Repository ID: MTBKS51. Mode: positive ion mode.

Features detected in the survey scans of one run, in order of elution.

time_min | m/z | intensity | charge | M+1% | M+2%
0.11 | 130.007 | 3.7e1 | - | - | -
0.14 | 145.929 | 3.5e1 | - | - | -
0.19 | 102.012 | 3.1e1 | - | - | -
0.36 | 118.942 | 4.3e1 | - | - | -
0.36 | 143.960 | 3.8e1 | - | - | -
0.40 | 128.951 | 5.9e1 | 1 | 12 | -
0.45 | 143.962 | 3.4e1 | - | - | -
0.46 | 135.946 | 3.3e1 | - | - | -
0.49 | 118.944 | 3.7e1 | - | - | -
0.52 | 128.949 | 5.6e1 | - | - | -
0.52 | 186.953 | 3.3e1 | - | - | -
0.52 | 102.013 | 4.4e1 | - | - | -
0.52 | 143.959 | 3.9e1 | - | - | -
0.59 | 130.009 | 3.5e1 | - | - | -
0.60 | 130.967 | 6.1e1 | - | - | -
0.61 | 186.958 | 4.3e1 | - | - | -
0.62 | 143.962 | 3.4e1 | - | - | -
0.63 | 145.931 | 3.8e1 | - | - | -
0.67 | 112.112 | 6.5e1 | - | - | -
0.67 | 118.941 | 3.4e1 | - | - | -
0.70 | 129.139 | 5.9e1 | - | - | -
0.71 | 201.974 | 1.1e2 | - | - | -
0.71 | 654.840 | 8.6e1 | - | - | -
0.71 | 524.887 | 8.0e1 | - | - | -
0.71 | 269.946 | 7.0e1 | - | - | -
0.71 | 132.999 | 6.5e1 | - | - | -
0.71 | 149.954 | 5.5e1 | - | - | -
0.71 | 153.033 | 3.1e1 | - | - | -
0.72 | 202.971 | 1.4e2 | - | - | -
0.72 | 125.987 | 1.3e2 | - | - | -
0.72 | 639.866 | 1.2e2 | - | - | -
0.72 | 312.915 | 1.1e2 | - | - | -
0.72 | 426.890 | 1.1e2 | - | - | -
0.72 | 184.960 | 1.1e2 | - | - | -
0.72 | 384.920 | 1.1e2 | - | - | -
0.72 | 183.963 | 9.4e1 | - | - | -
0.72 | 100.024 | 7.6e1 | - | - | -
0.72 | 123.042 | 7.4e1 | - | - | -
0.72 | 398.898 | 6.8e1 | - | - | -
0.72 | 540.866 | 6.6e1 | - | - | -
0.72 | 110.266 | 5.8e1 | - | - | -
0.72 | 556.840 | 5.5e1 | 1 | 43 | -
0.72 | 239.966 | 5.2e1 | - | - | -
0.72 | 296.935 | 5.2e1 | - | - | -
0.72 | 328.892 | 4.1e1 | - | - | -
0.72 | 156.015 | 3.4e1 | - | - | -
0.72 | 110.313 | 3.3e1 | - | - | -
0.72 | 528.867 | 3.3e1 | - | - | -
0.72 | 672.810 | 3.3e1 | - | - | -
0.72 | 115.991 | 3.3e1 | - | - | -
0.73 | 382.920 | 1.3e2 | - | - | -
0.73 | 214.914 | 7.6e1 | - | - | -
0.73 | 105.003 | 5.7e1 | - | - | -
0.73 | 152.037 | 3.9e1 | - | - | -
0.73 | 116.987 | 3.9e1 | - | - | -
0.74 | 270.942 | 6.1e1 | - | - | -
0.74 | 400.895 | 5.7e1 | - | - | -
0.74 | 130.020 | 5.1e1 | - | - | -
0.78 | 294.840 | 1.1e2 | - | - | -
0.82 | 954.497 | 7.5e1 | - | - | -
0.83 | 222.029 | 1.3e2 | - | - | -
0.84 | 184.072 | 7.4e1 | - | - | -
0.84 | 133.063 | 6.3e1 | - | - | -
0.84 | 176.894 | 6.0e1 | - | - | -
0.84 | 546.713 | 4.1e1 | - | - | -
0.85 | 104.357 | 1.1e2 | - | - | -
0.85 | 131.055 | 6.5e1 | - | - | -
0.85 | 104.402 | 5.7e1 | - | - | -
0.85 | 105.112 | 1.2e2 | - | - | -
0.85 | 102.055 | 8.4e1 | - | - | -
0.85 | 120.066 | 4.5e1 | - | - | -
0.86 | 214.058 | 9.1e1 | - | - | -
0.86 | 189.134 | 3.4e1 | - | - | -
0.87 | 159.076 | 1.0e2 | - | - | -
0.88 | 301.039 | 9.6e1 | - | - | -
0.88 | 379.055 | 3.3e1 | - | - | -
0.89 | 604.998 | 4.1e1 | - | - | -
0.89 | 249.036 | 3.3e1 | - | - | -
0.92 | 1138.156 | 1.3e2 | 1 | 47 | -
0.92 | 490.163 | 1.2e2 | - | - | -
0.92 | 577.045 | 9.8e1 | - | - | -
0.92 | 1300.172 | 6.3e1 | - | - | -
0.92 | 1065.264 | 5.4e1 | - | - | -
0.92 | 1211.044 | 4.9e1 | - | - | -
0.92 | 1199.193 | 4.9e1 | - | - | -
0.93 | 127.041 | 1.4e2 | - | - | -
0.93 | 263.082 | 1.3e2 | - | - | -
0.93 | 741.056 | 1.3e2 | - | - | -
0.93 | 659.077 | 8.7e1 | - | - | -
0.93 | 303.027 | 8.4e1 | - | - | -
0.93 | 713.068 | 7.5e1 | - | - | -
0.93 | 696.079 | 7.5e1 | - | - | -
0.93 | 697.059 | 6.7e1 | - | - | -
0.93 | 225.012 | 5.7e1 | - | - | -
0.93 | 675.113 | 5.7e1 | - | - | -
0.93 | 396.041 | 5.2e1 | - | - | -
0.93 | 189.040 | 4.8e1 | - | - | -
0.93 | 133.059 | 4.8e1 | - | - | -
0.93 | 215.997 | 4.6e1 | - | - | -
0.93 | 415.994 | 4.3e1 | - | - | -
0.93 | 552.148 | 4.1e1 | - | - | -
0.93 | 115.039 | 3.3e1 | - | - | -
0.94 | 482.094 | 1.3e2 | - | - | -
0.94 | 124.040 | 1.1e2 | - | - | -
0.94 | 145.050 | 1.1e2 | - | - | -
0.94 | 320.034 | 1.0e2 | - | - | -
0.94 | 141.018 | 9.7e1 | - | - | -
0.94 | 163.059 | 9.5e1 | - | - | -
0.94 | 1042.120 | 8.7e1 | - | - | -
0.94 | 820.054 | 8.3e1 | - | - | -
0.94 | 776.068 | 7.8e1 | - | - | -
0.94 | 872.030 | 6.5e1 | - | - | -
0.94 | 892.924 | 4.7e1 | - | - | -
0.94 | 990.148 | 4.6e1 | - | - | -
0.94 | 351.066 | 4.0e1 | - | - | -
0.95 | 797.048 | 7.6e1 | - | - | -
0.95 | 683.122 | 6.0e1 | - | - | -
0.95 | 868.932 | 4.8e1 | - | - | -
0.95 | 397.035 | 3.3e1 | - | - | -
0.95 | 129.017 | 3.1e1 | - | - | -
0.96 | 501.939 | 6.3e1 | - | - | -
0.96 | 909.983 | 3.2e1 | - | - | -
0.96 | 431.965 | 3.7e1 | - | - | -
0.96 | 652.908 | 3.4e1 | - | - | -
0.97 | 175.117 | 9.8e1 | - | - | -
0.97 | 277.029 | 6.2e1 | - | - | -
0.97 | 589.878 | 4.0e1 | - | - | -
0.98 | 230.987 | 8.9e1 | - | - | -
0.99 | 230.990 | 7.1e1 | - | - | -
1.00 | 118.086 | 1.1e2 | - | - | -
1.01 | 495.003 | 6.6e1 | - | - | -
1.05 | 263.015 | 1.3e2 | - | - | -
1.05 | 263.085 | 3.4e1 | - | - | -
1.06 | 431.959 | 7.3e1 | 1 | 31 | 28
1.07 | 430.957 | 4.4e1 | - | - | -
1.09 | 193.928 | 3.8e1 | - | - | -
1.12 | 277.028 | 3.8e1 | - | - | -
1.13 | 346.042 | 5.2e1 | - | - | -
1.13 | 147.073 | 3.9e1 | - | - | -
1.14 | 543.111 | 7.3e1 | - | - | -
1.15 | 230.987 | 4.9e1 | - | - | -
1.15 | 147.076 | 3.5e1 | - | - | -
1.15 | 340.077 | 3.4e1 | - | - | -
1.16 | 158.964 | 4.2e1 | - | - | -
1.18 | 128.951 | 3.5e1 | - | - | -
1.20 | 141.016 | 7.5e1 | - | - | -
1.21 | 129.019 | 3.5e1 | - | - | -
1.22 | 177.039 | 8.0e1 | - | - | -
1.22 | 229.950 | 5.3e1 | - | - | -
1.23 | 256.076 | 8.1e1 | - | - | -
1.24 | 124.038 | 8.1e1 | - | - | -
1.26 | 130.966 | 3.6e1 | - | - | -
1.27 | 118.943 | 3.5e1 | - | - | -
1.29 | 118.031 | 9.0e1 | - | - | -
1.29 | 184.027 | 3.3e1 | - | - | -
1.29 | 384.028 | 3.3e1 | - | - | -
1.29 | 461.987 | 5.4e1 | - | - | -
1.29 | 731.107 | 3.6e1 | - | - | -
1.30 | 219.094 | 3.4e1 | - | - | -
1.31 | 302.131 | 5.4e1 | - | - | -
1.32 | 277.028 | 8.6e1 | - | - | -
1.32 | 348.059 | 3.1e1 | - | - | -
1.33 | 128.949 | 4.4e1 | - | - | -
1.33 | 124.038 | 4.2e1 | - | - | -
1.33 | 130.971 | 3.8e1 | - | - | -
1.34 | 307.073 | 5.9e1 | - | - | -
1.39 | 158.003 | 3.6e1 | - | - | -
1.40 | 332.129 | 3.3e1 | - | - | -
1.42 | 150.057 | 1.1e2 | - | - | -
1.42 | 133.032 | 8.0e1 | - | - | -
1.43 | 104.053 | 4.0e1 | - | - | -
1.44 | 459.975 | 3.9e1 | - | - | -
1.45 | 233.055 | 1.1e2 | - | - | -
1.45 | 251.070 | 4.9e1 | - | - | -
1.45 | 361.001 | 4.5e1 | - | - | -
1.45 | 615.156 | 9.6e1 | 1 | 35 | 13
1.46 | 340.074 | 9.6e1 | 1 | 21 | -
1.46 | 308.514 | 5.2e1 | - | - | -
1.47 | 664.091 | 1.1e2 | - | - | -
1.47 | 162.021 | 8.5e1 | - | - | -
1.49 | 482.093 | 1.3e2 | 1 | 20 | 17
1.51 | 428.025 | 4.4e1 | - | - | -
1.51 | 231.097 | 3.5e1 | - | - | -
1.56 | 139.004 | 3.1e1 | - | - | -
1.59 | 117.935 | 3.5e1 | - | - | -
1.62 | 143.960 | 3.4e1 | - | - | -
1.65 | 211.963 | 9.6e1 | 1 | 14 | -
1.66 | 228.967 | 9.3e1 | - | - | -
1.66 | 228.005 | 3.6e1 | - | - | -
1.66 | 285.938 | 3.4e1 | - | - | -
1.67 | 256.963 | 5.1e1 | - | - | -
1.67 | 326.963 | 6.8e1 | - | - | -
1.73 | 143.956 | 3.7e1 | - | - | -
1.74 | 502.104 | 3.3e1 | - | - | -
1.78 | 270.096 | 5.1e1 | - | - | -
1.81 | 613.131 | 3.2e1 | - | - | -
1.85 | 470.098 | 5.1e1 | - | - | -
1.86 | 346.049 | 5.5e1 | - | - | -
1.86 | 482.089 | 3.8e1 | - | - | -
1.87 | 312.125 | 8.8e1 | - | - | -
1.87 | 666.051 | 7.7e1 | - | - | -
1.87 | 308.573 | 5.4e1 | - | - | -
1.87 | 334.032 | 4.2e1 | - | - | -
1.87 | 360.992 | 3.6e1 | - | - | -
1.87 | 313.035 | 3.2e1 | - | - | -
1.88 | 130.050 | 1.3e2 | - | - | -
1.88 | 538.108 | 1.1e2 | 1 | 30 | -
1.88 | 136.074 | 8.7e1 | - | - | -
1.88 | 298.561 | 7.5e1 | 2 | 41 | -
1.88 | 409.077 | 4.6e1 | - | - | -
1.88 | 269.558 | 3.7e1 | - | - | -
1.88 | 356.075 | 3.1e1 | - | - | -
1.89 | 123.044 | 3.8e1 | - | - | -
1.89 | 241.154 | 3.7e1 | - | - | -
1.92 | 247.126 | 4.2e1 | - | - | -
1.93 | 613.146 | 8.5e1 | - | - | -
1.95 | 414.152 | 9.6e1 | - | - | -
1.95 | 263.031 | 3.2e1 | - | - | -
1.99 | 122.069 | 3.4e1 | - | - | -
2.00 | 138.091 | 7.5e1 | - | - | -
2.00 | 241.151 | 4.3e1 | - | - | -
2.03 | 164.074 | 6.3e1 | - | - | -
2.03 | 152.058 | 5.4e1 | - | - | -
2.03 | 284.092 | 3.9e1 | - | - | -
2.03 | 116.071 | 3.2e1 | - | - | -
2.04 | 116.068 | 4.1e1 | - | - | -
2.06 | 392.109 | 3.8e1 | - | - | -
2.07 | 102.125 | 4.3e1 | - | - | -
2.09 | 186.955 | 4.9e1 | - | - | -
2.16 | 342.134 | 1.0e2 | - | - | -
2.18 | 286.091 | 7.6e1 | - | - | -
2.19 | 307.073 | 5.8e1 | - | - | -
2.22 | 307.080 | 5.6e1 | - | - | -
2.23 | 186.955 | 5.1e1 | - | - | -
2.28 | 130.007 | 3.7e1 | - | - | -
2.28 | 323.057 | 3.3e1 | 2 | 27 | -
2.31 | 286.139 | 4.4e1 | - | - | -
2.35 | 146.061 | 9.3e1 | - | - | -
2.35 | 224.076 | 5.7e1 | - | - | -
2.41 | 164.069 | 1.1e2 | - | - | -
2.41 | 192.065 | 6.5e1 | - | - | -
2.44 | 128.951 | 7.2e1 | - | - | -
2.44 | 125.022 | 6.2e1 | - | - | -
2.44 | 143.037 | 3.1e1 | - | - | -
2.44 | 138.055 | 9.3e1 | - | - | -
2.44 | 358.994 | 3.4e1 | - | - | -
2.49 | 130.008 | 4.6e1 | - | - | -
2.51 | 311.073 | 7.4e1 | - | - | -
2.51 | 341.997 | 3.8e1 | - | - | -
2.52 | 127.038 | 8.2e1 | 1 | 10 | -
2.52 | 385.096 | 5.7e1 | - | - | -
2.52 | 223.050 | 4.8e1 | - | - | -
2.52 | 166.033 | 3.9e1 | - | - | -
2.52 | 327.043 | 3.8e1 | - | - | -
2.52 | 109.030 | 3.8e1 | - | - | -
2.53 | 461.955 | 7.9e1 | - | - | -
2.53 | 380.991 | 7.1e1 | - | - | -
2.53 | 431.991 | 5.4e1 | - | - | -
2.53 | 118.032 | 4.1e1 | - | - | -
2.53 | 148.024 | 4.0e1 | - | - | -
2.54 | 328.079 | 5.7e1 | - | - | -
2.55 | 485.197 | 1.0e2 | - | - | -
2.55 | 131.050 | 4.2e1 | - | - | -
2.56 | 121.085 | 6.3e1 | - | - | -
2.59 | 394.191 | 3.3e1 | - | - | -
2.60 | 344.074 | 3.4e1 | - | - | -
2.63 | 358.084 | 8.5e1 | - | - | -
2.63 | 365.184 | 5.2e1 | - | - | -
2.63 | 342.111 | 3.8e1 | - | - | -
2.66 | 312.122 | 5.8e1 | - | - | -
2.72 | 282.971 | 4.4e1 | - | - | -
2.76 | 186.956 | 6.4e1 | - | - | -
2.82 | 240.090 | 7.7e1 | - | - | -
2.82 | 536.003 | 5.5e1 | - | - | -
2.82 | 424.091 | 4.8e1 | - | - | -
2.82 | 174.967 | 3.8e1 | - | - | -
2.88 | 128.951 | 6.3e1 | - | - | -
2.88 | 319.125 | 4.5e1 | - | - | -
2.91 | 102.013 | 4.5e1 | - | - | -
2.94 | 128.949 | 5.8e1 | - | - | -
2.98 | 285.986 | 4.4e1 | - | - | -
3.03 | 130.967 | 9.4e1 | 1 | 9 | -
3.05 | 130.008 | 5.6e1 | - | - | -
3.06 | 446.011 | 4.2e1 | - | - | -
3.07 | 395.004 | 3.9e1 | - | - | -
3.09 | 158.002 | 1.1e2 | - | - | -
3.14 | 334.027 | 7.5e1 | - | - | -
3.14 | 117.092 | 3.7e1 | - | - | -
3.15 | 349.100 | 3.5e1 | - | - | -
3.15 | 250.143 | 7.2e1 | - | - | -
3.17 | 423.035 | 3.5e1 | - | - | -
3.18 | 339.981 | 7.9e1 | - | - | -
3.18 | 137.022 | 3.6e1 | - | - | -
3.20 | 413.131 | 6.8e1 | - | - | -
3.20 | 191.034 | 8.6e1 | - | - | -
3.21 | 111.982 | 3.2e1 | - | - | -
3.22 | 189.074 | 9.8e1 | - | - | -
3.22 | 146.058 | 3.5e1 | - | - | -
3.23 | 209.091 | 3.7e1 | - | - | -
3.25 | 111.019 | 4.6e1 | - | - | -
3.26 | 186.959 | 6.2e1 | - | - | -
3.27 | 307.161 | 3.4e1 | - | - | -
3.29 | 102.015 | 4.4e1 | - | - | -
3.31 | 438.109 | 7.5e1 | - | - | -
3.32 | 1482.274 | 1.3e2 | - | - | -
3.32 | 827.283 | 1.2e2 | 1 | 39 | -
3.32 | 1535.203 | 1.2e2 | - | - | -
3.32 | 234.095 | 1.1e2 | - | - | -
3.32 | 1013.145 | 9.3e1 | - | - | -
3.32 | 1045.096 | 7.7e1 | - | - | -
3.32 | 1488.150 | 7.2e1 | - | - | -
3.32 | 1505.230 | 6.4e1 | - | - | -
3.32 | 1537.207 | 6.0e1 | - | - | -
3.32 | 1506.210 | 5.3e1 | - | - | -
3.32 | 799.104 | 4.9e1 | - | - | -
3.32 | 1497.297 | 4.8e1 | - | - | -
3.32 | 1009.164 | 4.8e1 | - | - | -
3.32 | 1006.217 | 3.1e1 | - | - | -
3.33 | 1355.277 | 1.2e2 | - | - | -
3.33 | 1435.220 | 9.5e1 | - | - | -
3.33 | 543.203 | 8.8e1 | - | - | -
3.33 | 747.192 | 7.3e1 | - | - | -
3.33 | 436.137 | 7.2e1 | - | - | -
3.33 | 1401.342 | 7.1e1 | - | - | -
3.33 | 944.135 | 6.3e1 | - | - | -
3.33 | 396.141 | 5.9e1 | - | - | -
3.33 | 370.102 | 5.6e1 | - | - | -
3.33 | 576.192 | 4.8e1 | - | - | -
3.33 | 916.100 | 3.9e1 | - | - | -
3.33 | 800.090 | 3.8e1 | - | - | -
3.33 | 1492.162 | 3.8e1 | 1 | 90 | -
3.34 | 623.159 | 1.3e2 | - | - | -
3.34 | 136.111 | 7.9e1 | - | - | -
3.34 | 753.058 | 6.9e1 | - | - | -
3.34 | 943.137 | 6.0e1 | - | - | -
3.34 | 401.093 | 3.9e1 | - | - | -
3.34 | 368.095 | 3.7e1 | - | - | -
3.34 | 202.472 | 3.6e1 | - | - | -
3.34 | 546.026 | 3.5e1 | - | - | -
3.34 | 239.048 | 3.1e1 | - | - | -
3.35 | 452.103 | 6.0e1 | - | - | -
3.35 | 996.060 | 5.9e1 | - | - | -
3.35 | 422.020 | 4.7e1 | - | - | -
3.35 | 449.057 | 4.1e1 | - | - | -
3.36 | 502.971 | 8.1e1 | - | - | -
3.36 | 518.064 | 6.1e1 | - | - | -
3.40 | 353.997 | 5.7e1 | - | - | -
3.41 | 354.002 | 7.0e1 | - | - | -
3.42 | 440.028 | 5.8e1 | - | - | -
3.42 | 225.074 | 5.8e1 | - | - | -
3.48 | 128.951 | 5.8e1 | - | - | -
3.49 | 130.008 | 5.6e1 | - | - | -
3.51 | 457.097 | 4.4e1 | - | - | -
3.54 | 757.193 | 8.2e1 | - | - | -
3.54 | 154.991 | 3.6e1 | - | - | -
3.55 | 128.951 | 7.2e1 | - | - | -
3.56 | 141.959 | 9.0e1 | - | - | -
3.56 | 186.956 | 7.0e1 | - | - | -
3.61 | 154.986 | 3.3e1 | - | - | -
3.67 | 113.964 | 1.4e2 | 1 | 13 | 16
3.68 | 369.109 | 8.1e1 | 1 | 31 | -
3.71 | 102.013 | 4.7e1 | - | - | -
3.72 | 648.056 | 3.3e1 | - | - | -
3.72 | 795.116 | 3.3e1 | - | - | -
3.73 | 440.135 | 1.3e2 | 1 | 18 | -
3.75 | 369.103 | 6.2e1 | - | - | -
3.80 | 521.188 | 4.3e1 | - | - | -
3.81 | 409.104 | 1.2e2 | 1 | 30 | -
3.81 | 549.168 | 1.1e2 | - | - | -
3.81 | 1059.203 | 9.9e1 | - | - | -
3.81 | 373.114 | 7.1e1 | - | - | -
3.81 | 325.107 | 6.9e1 | - | - | -
3.81 | 993.218 | 6.5e1 | - | - | -
3.81 | 412.074 | 4.8e1 | - | - | -
3.81 | 482.042 | 4.2e1 | - | - | -
3.82 | 800.172 | 1.4e2 | 2 | 70 | -
3.82 | 487.041 | 1.3e2 | 1 | 23 | -
3.82 | 175.037 | 1.3e2 | - | - | -
3.82 | 773.217 | 9.4e1 | - | - | -
3.82 | 414.071 | 8.5e1 | - | - | -
3.82 | 602.073 | 7.9e1 | - | - | -
3.82 | 233.082 | 7.3e1 | - | - | -
3.82 | 418.160 | 7.1e1 | - | - | -
3.82 | 811.173 | 6.7e1 | - | - | -
3.82 | 174.968 | 6.3e1 | - | - | -
3.82 | 667.094 | 6.3e1 | - | - | -
3.82 | 608.627 | 6.1e1 | - | - | -
3.82 | 369.110 | 6.1e1 | 1 | 28 | -
3.82 | 378.011 | 6.0e1 | - | - | -
3.82 | 675.110 | 4.3e1 | - | - | -
3.82 | 459.043 | 4.1e1 | - | - | -
3.82 | 349.062 | 3.9e1 | - | - | -
3.83 | 406.155 | 9.5e1 | 1 | 28 | -
3.85 | 921.082 | 6.5e1 | - | - | -
3.85 | 918.078 | 3.4e1 | - | - | -
3.85 | 130.009 | 3.4e1 | - | - | -
3.86 | 423.068 | 8.3e1 | - | - | -
3.86 | 403.107 | 4.5e1 | - | - | -
3.86 | 479.068 | 4.5e1 | - | - | -
3.86 | 452.022 | 8.4e1 | - | - | -
